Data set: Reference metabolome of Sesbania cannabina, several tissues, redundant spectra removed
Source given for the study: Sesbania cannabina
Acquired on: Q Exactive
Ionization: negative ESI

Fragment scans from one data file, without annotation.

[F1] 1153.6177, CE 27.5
925.480;100
926.483;15
701.427;8
613.375;7
763.427;6
99.008;5
569.385;5
455.353;4
89.023;2

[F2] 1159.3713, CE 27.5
771.199;100
300.028;73
271.025;48
255.030;22
301.034;13
772.203;11
243.030;8
151.003;7
299.021;4
272.030;4
178.998;4
227.034;2

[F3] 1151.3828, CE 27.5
284.033;100
255.030;75
989.330;63
285.040;37
283.025;35
227.035;28
739.210;28
1151.382;28
990.333;9
256.035;7
929.309;6
151.003;5
257.045;3
229.050;3
927.329;3
183.045;2
211.039;2
178.998;2
446.085;2
740.214;2
971.320;2
107.013;2

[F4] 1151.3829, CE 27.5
284.033;100
255.030;77
989.329;54
285.040;39
283.025;33
227.035;31
739.209;25
1151.382;25
990.333;7
256.035;6
151.003;5
929.308;5
257.046;4
211.039;3
229.050;3
178.998;3
927.328;3
183.045;3
446.085;3
107.013;2
327.051;2
971.320;2

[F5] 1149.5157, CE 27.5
96.959;100
79.956;11

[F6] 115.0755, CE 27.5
115.075;100
89.013;43
73.039;33
65.013;24
97.930;17
71.049;12
74.023;10
59.012;8
71.012;7
64.018;6
99.925;3
97.028;2
58.029;2
88.018;2
98.024;2
57.033;2
72.008;1
87.008;1
69.033;1

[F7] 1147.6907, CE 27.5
255.233;100
423.252;62
723.432;22
110.984;10
277.217;8
167.011;8
185.021;7
183.138;6
256.236;5
424.255;4
724.435;3
421.237;2

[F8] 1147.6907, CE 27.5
255.233;100
423.252;55
723.431;20
110.984;12
183.138;12
167.010;9
185.021;6
256.236;4
277.218;4
424.254;3
339.199;2
724.436;2
340.203;2

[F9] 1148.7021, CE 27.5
631.385;100
85.028;10
632.388;8
113.023;8
455.353;7
555.370;3

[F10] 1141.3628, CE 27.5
299.020;100
271.025;81
1141.361;60
300.027;44
979.309;18
462.081;13
255.030;13
301.035;11
243.029;6
227.035;6
151.003;5
272.029;4
199.039;4
284.032;3
215.034;2
178.998;2
1081.348;2

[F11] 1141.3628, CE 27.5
299.020;100
271.025;81
1141.361;60
300.027;44
979.309;18
462.081;13
255.030;13
301.035;11
243.029;6
227.035;6
151.003;5
272.029;4
199.039;4
284.032;3
215.034;2
178.998;2
1081.348;2

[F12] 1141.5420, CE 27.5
88.987;100
1051.549;43
1052.551;10
85.028;2

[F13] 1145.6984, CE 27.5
631.385;100
632.389;10
85.028;8
113.023;6
455.353;5
555.370;2

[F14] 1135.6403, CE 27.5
481.257;100
245.043;57
152.995;43
78.958;29
253.217;28
171.006;11
482.260;6
96.968;2

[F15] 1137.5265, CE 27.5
1101.549;100
1102.551;14
939.495;10
569.384;8
523.379;5
99.008;4
85.028;4
101.023;4
113.023;4
87.007;3
613.375;3
455.353;3
143.034;2
731.437;2
89.023;2
131.034;2
205.071;2

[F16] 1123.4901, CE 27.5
481.257;100
245.043;81
152.995;67
78.958;65
253.217;43
171.006;16
1123.490;15
96.968;5
482.259;4
227.032;4

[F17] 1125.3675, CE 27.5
284.033;100
255.030;84
963.314;78
283.025;42
1125.366;40
285.040;38
227.035;33
964.315;12
256.036;9
903.290;8
151.003;6
739.212;5
945.307;4
257.046;4
211.040;4
446.086;3
901.306;3
183.044;2
229.051;2
178.998;2

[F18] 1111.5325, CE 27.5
88.987;100
1021.539;46
1022.541;9

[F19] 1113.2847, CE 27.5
915.256;100
255.030;28
284.033;26
314.043;17
299.020;16
916.260;16
283.025;13
227.034;10
285.040;9
271.025;8
145.029;7
243.029;6
315.050;5
313.036;5
117.033;5
160.016;4
300.027;3
151.003;3
270.017;3
161.024;3
132.021;3
175.039;2
256.035;2
769.219;2

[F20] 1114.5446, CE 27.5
1051.548;100
1052.551;22
85.028;5
101.023;5
99.008;5
113.023;5
125.023;3
87.007;3
89.023;3
97.028;3
131.034;3
143.034;3
205.071;2

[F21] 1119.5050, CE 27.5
96.959;100
79.956;10
1021.538;2

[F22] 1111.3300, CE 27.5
255.030;100
284.033;85
1111.330;49
227.035;48
915.256;45
283.025;25
285.040;17
433.114;16
271.061;12
256.036;9
151.003;8
150.031;7
916.256;7
161.023;6
165.055;5
183.044;4
107.013;4
969.266;4
913.243;3
211.039;3
298.050;3
119.049;3
914.245;3
132.021;3
160.016;3
299.056;3
133.029;3
1063.316;2
175.039;2
253.050;2
739.215;2
125.024;2
257.045;2
753.223;2
1093.321;2

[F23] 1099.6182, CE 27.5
277.217;100
445.236;46
78.958;6
278.221;5
110.984;5
185.021;5
446.239;3

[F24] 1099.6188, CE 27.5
277.217;100
445.236;55
78.958;10
110.984;6
278.221;5
167.011;4
446.239;4
185.021;4
116.928;3

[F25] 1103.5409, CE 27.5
1043.520;100
1021.539;65
1044.522;20
125.024;18
897.465;17
747.408;16
1022.542;15
85.028;12
113.023;11
1103.540;8
99.008;8
131.034;6
97.028;5
87.007;5
80.916;4
83.013;4
143.034;4
101.023;3
1087.509;3
205.071;3
565.387;2
898.460;2
89.023;2

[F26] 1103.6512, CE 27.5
793.438;100
794.442;13
85.029;5
99.007;5
453.337;5
569.385;4
113.023;4
101.023;4
613.376;3
89.023;2
455.354;2

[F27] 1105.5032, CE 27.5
793.438;100
794.441;13
85.028;8
569.385;7
631.385;7
113.023;4
455.354;4
925.522;2

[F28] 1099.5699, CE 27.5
1099.570;100
1009.538;69
85.028;13
101.023;13
1010.545;12
89.023;11
99.008;10
113.023;9
87.007;8
143.034;5
131.034;5
205.072;4
523.379;4
95.013;4
163.060;3
83.013;3
1081.563;2
991.531;2
115.039;2
87.044;2
593.421;2
96.959;2
103.039;1

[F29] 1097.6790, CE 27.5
279.233;100
504.310;72
78.958;5
280.236;5
505.314;5
577.268;3
242.079;2
578.272;2

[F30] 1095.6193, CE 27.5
763.427;100
613.375;8
764.431;8
455.353;6
569.385;6
1095.628;5
99.008;5
785.411;4
85.028;4
453.338;3
113.023;3
89.023;2

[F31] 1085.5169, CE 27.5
1085.517;100
923.465;10
99.008;10
469.332;8
583.364;8
85.028;7
87.008;5
627.354;5
113.023;5
75.007;5
131.034;4
697.396;3
143.034;3
715.407;3
423.327;2
101.023;2
205.071;2
89.023;2
115.039;2
87.044;1
95.013;1
565.353;1
601.373;1
861.463;1
86.000;1
451.322;1
537.360;1
924.465;1
83.013;1
157.013;1
511.342;1
584.370;1
1067.504;1
96.959;1
103.039;1
470.331;1

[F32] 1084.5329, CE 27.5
1021.538;100
1022.540;21
85.028;6
99.008;5
125.023;5
113.023;4
131.034;4
75.007;4
87.008;4
143.034;3
97.028;2

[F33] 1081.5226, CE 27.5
1081.523;100
85.028;12
99.008;9
113.023;8
87.008;6
101.023;6
75.007;6
143.034;4
125.023;3
89.023;3
95.013;3
131.034;3
83.013;2
97.028;2
163.061;2
1063.522;2
205.071;2
115.039;1
103.039;1
139.003;1
87.044;1
157.013;1
893.494;1
86.000;1
96.959;1
755.405;1
111.008;1
119.034;1
145.050;1
143.045;1
161.045;1
306.076;1
81.033;1

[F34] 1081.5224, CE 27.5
1081.523;100
955.491;16
629.369;12
99.008;9
85.028;8
143.034;8
585.380;8
101.023;7
539.375;6
471.348;6
113.023;5
87.008;5
75.008;3
469.332;3
83.013;3
125.023;2
131.034;2
937.478;2
89.023;2
553.354;2
95.013;2
115.039;2
97.028;2
513.358;2
893.491;2
956.495;2
205.071;1
1063.514;1
630.372;1
567.371;1
747.433;1
85.999;1
603.390;1
453.339;1
87.044;1
163.060;1

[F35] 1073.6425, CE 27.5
763.427;100
764.429;15
613.373;6
455.351;4
569.383;4
75.007;3
89.023;3
99.007;3
96.959;2
113.023;2

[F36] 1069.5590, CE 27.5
1069.559;100
979.528;70
85.028;17
99.008;13
75.007;11
131.034;11
113.023;11
101.023;10
87.008;9
980.527;9
89.023;8
143.034;6
205.072;5
523.379;4
83.012;3
87.044;3
115.039;3
95.013;3
209.118;3
86.000;3
961.512;2
163.060;2
293.213;2
1051.558;2
103.039;1

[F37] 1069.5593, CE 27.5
1069.559;100
85.028;9
99.008;9
113.023;7
101.023;6
87.008;5
75.008;4
89.023;4
95.013;3
951.535;3
1051.554;3
143.034;3
83.013;2
465.374;2
131.034;2
743.439;2
205.071;2
99.044;1
87.044;1
115.039;1
163.060;1
1007.562;1
103.039;1
125.024;1
97.028;1
439.358;1
86.000;1
119.034;1
157.013;1
81.033;1
111.008;1
161.044;1
653.440;1
1052.540;1
129.018;1
139.003;1

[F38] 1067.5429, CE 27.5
1067.543;100
125.023;10
85.028;9
99.007;7
113.023;6
101.023;6
75.007;5
87.007;5
143.034;4
89.023;3
97.028;3
1049.532;3
131.034;2
205.071;2
95.013;2
83.013;2
103.039;2
163.060;2
87.044;1
115.039;1
86.000;1
879.520;1
111.007;1
741.426;1
941.507;1
119.034;1
247.080;1
81.034;1
161.044;1
175.039;1
296.306;1
859.059;1
939.818;1

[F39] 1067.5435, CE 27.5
1067.543;100
85.028;13
113.023;8
99.008;8
101.023;6
75.007;6
87.008;6
89.023;4
131.034;3
125.023;3
143.034;3
95.013;3
205.071;2
97.028;2
1049.534;2
83.013;2
115.039;2
87.044;2
103.039;1
163.060;1
86.000;1
119.034;1
157.013;1
139.003;1
161.045;1
112.016;1
145.050;1
741.424;1

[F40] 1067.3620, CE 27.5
593.151;100
284.033;66
255.030;44
285.040;24
227.035;22
594.154;10
256.035;5
905.309;3
257.044;2
283.024;2
151.003;2
